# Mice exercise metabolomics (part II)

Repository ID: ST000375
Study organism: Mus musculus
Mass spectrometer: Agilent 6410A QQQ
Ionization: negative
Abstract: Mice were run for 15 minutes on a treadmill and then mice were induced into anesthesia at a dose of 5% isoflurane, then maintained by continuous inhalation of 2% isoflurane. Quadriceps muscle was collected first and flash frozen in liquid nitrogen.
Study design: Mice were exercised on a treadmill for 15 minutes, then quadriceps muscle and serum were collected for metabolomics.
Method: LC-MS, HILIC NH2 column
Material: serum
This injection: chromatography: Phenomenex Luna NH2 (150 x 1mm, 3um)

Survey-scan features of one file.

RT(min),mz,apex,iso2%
4.02,225.081,1.1e3,-
4.03,130.994,2.0e3,-
4.03,326.031,1.2e3,-
4.03,261.132,9.7e2,-
4.03,233.001,9.4e2,-
4.05,430.977,8.1e2,-
4.05,170.833,7.7e2,-
4.10,194.989,1.0e3,-
4.12,271.086,1.6e3,-
4.12,177.043,1.5e3,-
4.12,211.065,1.2e3,-
4.12,160.842,1.0e3,-
4.13,250.042,1.1e3,-
4.13,314.906,1.0e3,-
4.13,487.299,9.4e2,-
4.15,233.926,8.5e2,-
4.15,234.925,7.4e2,-
4.17,301.217,1.3e3,-
4.18,325.022,1.7e3,-
4.18,199.805,1.0e3,-
4.18,185.155,8.5e2,-
4.20,194.908,1.7e3,-
4.20,727.994,1.0e3,-
4.20,444.975,8.4e2,-
4.22,265.148,1.2e3,-
4.22,261.133,1.2e3,-
4.22,276.050,1.0e3,-
4.25,330.081,1.0e3,-
4.25,161.842,7.4e2,-
4.27,297.245,1.1e3,-
4.27,394.979,7.8e2,-
4.30,228.206,1.7e3,-
4.30,288.911,1.5e3,-
4.30,286.105,1.0e3,-
4.33,250.046,9.8e2,-
4.35,269.248,8.9e2,-
4.35,744.955,8.1e2,-
4.37,347.092,8.6e2,-
4.38,195.812,1.4e3,-
4.38,199.808,1.1e3,-
4.40,234.923,8.9e2,-
4.40,327.017,8.8e2,-
4.42,329.095,1.3e3,-
4.43,288.069,9.8e2,-
4.43,250.040,9.3e2,-
4.43,344.979,7.4e2,-
4.45,301.216,1.5e3,-
4.47,180.992,1.5e3,-
4.47,259.923,8.6e2,-
4.50,271.090,1.2e3,-
4.50,209.935,1.2e3,-
4.50,316.066,1.1e3,-
4.50,211.067,9.8e2,-
4.53,649.074,1.0e3,-
4.53,271.153,8.3e2,-
4.57,230.986,1.5e3,-
4.58,261.132,9.4e2,-
4.58,192.072,9.1e2,-
4.60,177.043,1.4e3,-
4.60,880.022,1.1e3,-
4.62,262.061,1.1e3,-
4.62,316.062,1.1e3,-
4.65,329.093,1.2e3,-
4.65,199.806,1.1e3,-
4.65,304.238,8.7e2,-
4.67,288.067,8.1e2,-
4.68,136.937,1.4e3,-
4.68,727.995,9.5e2,-
4.68,444.978,9.2e2,-
4.68,487.290,8.2e2,-
4.68,330.080,8.2e2,-
4.70,336.900,1.2e3,-
4.70,257.926,1.1e3,-
4.70,277.055,8.6e2,-
4.70,265.151,8.1e2,-
4.72,276.050,8.2e2,-
4.72,394.976,7.8e2,-
4.73,180.991,1.5e3,-
4.75,271.087,1.6e3,-
4.75,347.093,8.3e2,-
4.77,285.185,8.1e2,-
4.78,225.081,1.1e3,-
4.78,341.033,9.9e2,-
4.78,275.109,9.0e2,-
4.78,314.906,8.7e2,-
4.80,199.171,2.2e3,-
4.80,339.037,1.5e3,-
4.80,444.983,8.8e2,-
4.80,261.131,8.5e2,-
4.82,330.976,1.2e3,-
4.82,162.840,8.4e2,-
4.82,233.924,7.6e2,-
4.83,213.187,8.0e2,-
4.85,162.843,9.7e2,-
4.85,327.023,8.8e2,-
4.87,180.995,1.4e3,-
4.87,329.096,1.4e3,-
4.87,211.065,1.1e3,-
4.87,195.038,8.0e2,-
4.88,262.065,9.8e2,-
4.90,332.917,1.1e3,-
4.90,250.982,8.0e2,-
4.90,649.075,7.9e2,-
4.93,297.186,7.8e2,-
4.93,135.971,7.4e2,-
4.95,330.980,1.2e3,-
4.95,285.185,1.1e3,-
4.95,487.298,9.5e2,-
4.97,339.037,1.4e3,-
4.97,344.985,7.5e2,-
4.98,744.953,9.8e2,-
4.98,388.819,7.7e2,-
4.98,341.036,7.5e2,-
5.00,261.134,8.8e2,-
5.02,271.160,7.7e2,-
5.03,177.043,1.5e3,-
5.03,288.072,8.8e2,-
5.10,271.086,1.2e3,-
5.10,265.149,1.0e3,-
5.12,487.296,9.1e2,-
5.12,233.926,8.4e2,-
5.13,262.063,1.1e3,-
5.15,230.987,1.7e3,-
5.15,250.041,1.2e3,-
5.15,380.977,9.2e2,-
5.17,329.093,1.5e3,-
5.18,181.013,2.3e3,-
5.18,329.098,1.1e3,-
5.18,494.970,9.7e2,-
5.18,394.975,9.0e2,-
5.18,277.054,8.0e2,-
5.18,126.905,7.7e2,-
5.22,330.977,1.2e3,-
5.22,261.132,8.9e2,-
5.25,339.035,1.5e3,-
5.27,288.068,9.5e2,-
5.27,356.995,8.7e2,-
5.27,185.156,8.1e2,-
5.28,251.038,7.7e2,-
5.32,316.065,1.2e3,-
5.32,276.050,1.1e3,-
5.32,271.154,8.0e2,-
5.32,170.835,8.0e2,-
5.35,199.807,1.1e3,-
5.35,195.037,8.1e2,-
5.37,332.918,1.1e3,-
5.38,271.087,1.4e3,-
5.38,326.031,1.2e3,-
5.38,487.301,8.3e2,-
5.40,336.897,9.2e2,-
5.42,259.920,9.5e2,-
5.42,262.065,8.7e2,-
5.43,211.069,9.8e2,-
5.43,234.003,8.5e2,-
5.45,313.182,8.8e2,-
5.50,314.906,9.6e2,-
5.52,365.032,8.6e2,-
5.53,330.083,1.2e3,-
5.53,327.021,9.1e2,-
5.53,174.957,9.1e2,-
5.57,855.980,8.3e2,-
5.58,195.813,1.6e3,-
5.58,233.927,1.0e3,-
5.58,250.980,8.6e2,-
5.60,271.163,7.9e2,-
5.62,230.989,1.8e3,-
5.62,211.066,1.1e3,-
5.62,253.017,8.7e2,-
5.63,345.094,1.4e3,-
5.65,329.100,1.2e3,-
5.65,162.841,1.0e3,-
5.65,694.957,9.9e2,-
5.65,198.959,7.4e2,-
5.67,280.985,1.6e3,-
5.67,330.973,1.2e3,-
5.68,180.993,1.3e3,-
5.68,262.068,1.1e3,-
5.68,280.988,9.8e2,-
5.73,325.022,1.9e3,-
5.73,209.068,1.5e3,-
5.73,356.992,7.5e2,-
5.75,329.095,1.3e3,-
5.75,286.104,9.3e2,-
5.75,315.254,8.6e2,-
5.77,444.974,8.4e2,-
5.78,276.051,1.1e3,-
5.83,230.988,1.6e3,-
5.83,262.062,8.9e2,-
5.85,332.917,9.8e2,-
5.85,265.151,8.8e2,-
5.87,288.911,1.6e3,-
5.88,345.091,2.1e3,-
5.88,250.041,1.0e3,-
5.88,314.909,8.3e2,-
5.90,330.920,1.9e3,-
5.90,331.102,9.6e2,-
5.92,233.929,8.2e2,-
5.93,314.905,1.0e3,-
5.93,271.161,9.0e2,-
5.93,174.957,7.9e2,-
5.95,195.812,2.2e3,-
5.95,388.133,8.1e2,-
5.97,177.044,1.2e3,-
5.98,250.045,9.4e2,-
5.98,195.036,8.0e2,-
6.00,271.089,1.5e3,-
6.00,331.111,1.0e3,-
6.00,286.108,8.7e2,-
6.00,271.157,7.8e2,-
6.02,330.084,1.2e3,-
6.03,257.927,8.8e2,-
6.03,332.920,8.6e2,-
6.05,284.268,9.4e2,-
6.07,330.974,9.9e2,-
6.07,487.298,8.8e2,-
6.07,444.973,8.2e2,-
6.07,380.977,7.7e2,-
6.08,330.919,1.8e3,-
6.08,177.041,1.1e3,-
6.08,347.093,8.3e2,-
6.08,159.847,7.8e2,-
6.10,694.962,8.3e2,-
6.10,880.020,7.9e2,-
6.12,339.035,1.5e3,-
6.12,331.102,1.2e3,-
6.12,211.063,9.5e2,-
6.12,194.988,8.8e2,-
6.12,727.995,7.9e2,-
6.12,158.127,7.6e2,-
6.15,326.035,9.9e2,-
6.15,316.063,9.4e2,-
6.15,261.129,9.0e2,-
6.15,394.979,8.9e2,-
6.17,356.996,9.3e2,-
6.20,199.174,9.9e2,-
6.20,341.039,9.1e2,-
6.25,649.074,1.1e3,-
6.28,330.922,1.8e3,-
6.28,314.909,9.5e2,-
6.28,211.066,9.5e2,-
6.28,233.002,7.6e2,-
6.28,365.037,7.4e2,-
6.30,271.086,1.5e3,-
6.30,705.993,1.0e3,-
6.30,331.104,1.0e3,-
6.30,276.055,8.8e2,-
6.30,233.926,8.7e2,-
6.30,261.136,8.3e2,-
6.30,235.185,7.7e2,-
6.30,135.971,7.6e2,-
6.33,284.270,1.2e3,-
6.33,199.806,1.1e3,-
6.33,331.921,7.4e2,-
6.35,250.046,8.4e2,-
6.35,276.933,7.8e2,-
6.37,345.091,1.7e3,-
6.37,195.035,8.2e2,-
6.37,341.033,7.8e2,-
6.37,234.003,7.4e2,-
6.38,271.160,8.7e2,-
6.42,312.907,1.8e3,-
6.42,209.068,1.6e3,-
6.42,199.172,1.1e3,-
6.43,230.988,1.4e3,-
6.43,276.052,8.8e2,-
6.45,173.959,1.1e3,-
6.45,234.924,9.7e2,-
6.47,280.985,1.2e3,-
6.50,185.156,7.6e2,-
6.50,880.026,7.4e2,-
6.52,250.042,1.0e3,-
6.52,250.983,8.5e2,-
6.52,174.957,8.5e2,-
6.53,92.928,7.6e2,-
6.55,126.906,1.6e3,-
6.55,285.049,8.9e2,-
6.55,144.113,8.5e2,-
6.58,235.182,1.4e3,-
6.58,487.299,8.3e2,-
6.60,262.065,1.1e3,-
6.60,136.893,9.9e2,-
6.60,198.957,8.0e2,-
6.60,233.925,7.4e2,-
6.62,388.131,8.4e2,-
6.63,312.912,1.7e3,-
6.63,314.911,8.6e2,-
6.65,284.267,1.0e3,-
6.65,388.138,7.5e2,-
6.67,794.951,8.6e2,-
6.67,276.939,7.6e2,-
6.68,326.031,1.2e3,-
6.68,284.271,9.2e2,-
6.68,161.844,8.2e2,-
6.68,194.988,8.1e2,-
6.70,330.973,9.1e2,-
6.70,594.967,7.4e2,-
6.72,227.204,1.6e3,-
6.72,286.104,1.2e3,-
6.73,806.994,1.1e3,-
6.73,199.174,1.0e3,-
6.73,330.083,9.5e2,-
6.73,727.996,8.7e2,-
6.73,394.977,8.6e2,-
6.73,291.101,8.2e2,-
6.75,256.238,1.8e3,-
6.75,339.035,1.3e3,-
6.77,265.148,1.0e3,-
6.78,257.926,8.4e2,-
6.80,136.937,1.2e3,-
6.80,341.035,8.2e2,-
6.80,176.987,7.4e2,-
6.82,262.062,9.8e2,-
6.82,331.100,8.6e2,-
6.82,275.108,7.8e2,-
6.82,281.250,7.6e2,-
6.83,880.018,7.5e2,-
6.85,255.821,7.4e2,-
6.87,417.072,2.0e3,-
6.87,180.991,1.5e3,-
6.87,250.041,1.3e3,-
6.87,336.900,1.1e3,-
6.88,195.041,8.7e2,-
6.90,209.070,1.4e3,-
6.90,331.106,9.0e2,-
6.90,272.884,8.4e2,-
6.92,487.294,8.8e2,-
6.92,250.982,8.2e2,-
6.93,257.924,8.1e2,-
6.93,271.160,7.9e2,-
6.95,544.967,7.4e2,-
6.98,331.096,7.4e2,-
7.00,235.183,9.8e2,-
7.02,211.066,1.1e3,-
7.02,388.137,9.2e2,-
7.02,234.926,7.6e2,-
7.07,170.834,9.1e2,-
7.08,177.043,1.4e3,-
7.08,225.083,1.3e3,-
7.08,316.067,9.6e2,-
7.08,174.960,8.9e2,-
7.10,241.217,9.6e2,-
7.12,233.926,8.9e2,-
7.12,275.108,8.0e2,-
7.13,209.937,8.7e2,-
7.13,288.069,8.5e2,-
7.15,330.087,1.0e3,-
7.17,194.908,1.9e3,-
7.17,430.978,1.1e3,-
7.17,234.922,7.6e2,-
7.18,234.924,9.3e2,-
7.20,487.299,1.0e3,-
7.20,174.958,8.7e2,-
7.22,305.073,1.2e3,-
7.23,330.976,1.2e3,-
7.25,332.917,9.6e2,-
7.27,311.002,1.2e3,-
7.27,365.032,1.2e3,-
7.28,230.988,1.6e3,-
7.28,430.972,7.5e2,-
7.30,227.203,1.6e3,-
7.30,271.087,1.5e3,-
7.30,261.132,1.1e3,-
7.32,211.066,1.2e3,-
7.32,284.270,1.1e3,-
7.32,250.981,9.7e2,-
7.32,262.067,9.7e2,-
7.35,194.990,7.4e2,-
7.37,326.031,9.8e2,-
7.38,806.990,1.2e3,-
7.38,241.219,1.0e3,-
7.38,444.975,8.4e2,-
7.40,265.149,1.0e3,-
7.40,173.959,8.7e2,-
7.42,230.989,1.4e3,-
7.42,380.976,1.0e3,-
7.42,271.157,8.0e2,-
7.45,314.905,8.9e2,-
7.47,594.963,9.8e2,-
7.47,250.044,9.4e2,-
7.48,243.179,1.7e3,-
7.48,278.154,1.5e3,-
7.48,329.096,1.4e3,-
7.50,241.216,1.1e3,-
7.50,331.103,8.9e2,-
7.52,141.019,1.8e3,-
7.52,286.102,7.7e2,-
7.52,232.996,7.4e2,-
7.53,194.906,1.5e3,-
7.53,253.019,7.7e2,-
7.55,235.181,1.1e3,-
7.55,968.004,9.0e2,-
7.57,121.030,1.2e3,-
7.58,284.267,9.8e2,-
7.58,194.987,7.8e2,-
7.58,794.951,7.5e2,-
7.60,356.997,7.9e2,-
7.60,198.956,7.6e2,-
7.62,211.066,1.1e3,-
7.62,341.034,9.1e2,-
7.63,280.985,1.3e3,-
